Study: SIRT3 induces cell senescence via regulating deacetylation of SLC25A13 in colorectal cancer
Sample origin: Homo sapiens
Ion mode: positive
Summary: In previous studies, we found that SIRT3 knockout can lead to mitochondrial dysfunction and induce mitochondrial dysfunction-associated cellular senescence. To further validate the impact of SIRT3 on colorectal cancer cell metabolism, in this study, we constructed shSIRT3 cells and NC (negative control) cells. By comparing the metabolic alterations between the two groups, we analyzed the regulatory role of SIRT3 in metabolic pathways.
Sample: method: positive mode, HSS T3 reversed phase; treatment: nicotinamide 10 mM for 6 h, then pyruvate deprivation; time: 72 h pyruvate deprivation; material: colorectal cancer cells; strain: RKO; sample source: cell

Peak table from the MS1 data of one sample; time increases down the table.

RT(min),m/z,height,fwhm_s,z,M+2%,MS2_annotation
10.40,83.061,1.9e7,34,-,-,
10.46,288.288,1.3e7,10,1,2,
10.56,298.273,1.9e7,5,1,-,
10.56,280.262,6.9e6,5,1,-,
10.58,246.151,6.7e6,11,1,5,
10.61,84.081,3.5e7,9,-,-,C5H10N+
10.64,83.061,2.6e7,7,-,-,
10.65,84.081,3.3e7,6,-,-,C5H10N+
10.69,302.304,3.3e8,5,1,2,
10.72,83.061,2.2e7,8,-,-,
10.73,258.278,3.0e7,5,1,-,
10.73,318.299,1.4e7,5,1,-,
10.78,518.319,6.8e6,14,1,-,LPC 16:0; C24H50NO7P [M+Na]+
10.80,496.338,1.6e8,25,1,5,LPC 16:0; C24H50NO7P [M+H]+
10.81,163.038,8.0e6,7,1,-,
10.84,300.288,4.0e7,5,1,2,
10.84,282.278,3.1e7,19,1,2,
10.92,111.020,1.7e7,52,-,-,
10.95,304.298,1.8e8,5,1,2,C21H38N [M]+
10.98,187.126,7.4e7,5,1,4,
11.00,199.180,3.8e7,5,1,-,C11H23N2O+
11.00,149.023,1.4e7,5,1,-,
11.00,203.120,8.7e6,6,1,5,
11.03,228.195,3.0e7,6,1,-,C13H26NO2+
11.03,250.176,5.3e6,6,1,-,
11.04,464.312,4.7e7,22,-,-,
11.06,139.987,5.5e6,80,-,-,
11.07,84.081,2.9e7,12,-,-,C5H10N+
11.09,330.335,9.2e7,5,1,2,
11.09,465.315,1.2e7,22,1,-,
11.12,286.309,7.3e6,5,1,-,
11.15,466.291,5.8e6,6,1,-,
11.18,356.350,3.0e7,6,1,3,
11.20,83.061,3.2e7,10,-,-,
11.20,111.020,1.9e7,40,-,-,
11.20,112.018,7.9e6,83,-,-,
11.26,255.158,1.0e7,4,1,-,C14H23O4+
11.27,332.329,7.6e7,5,1,3,C23H42N [M]+
11.27,225.195,3.2e7,5,1,-,C13H24N2O [M+H]+
11.27,154.990,8.0e6,67,-,-,
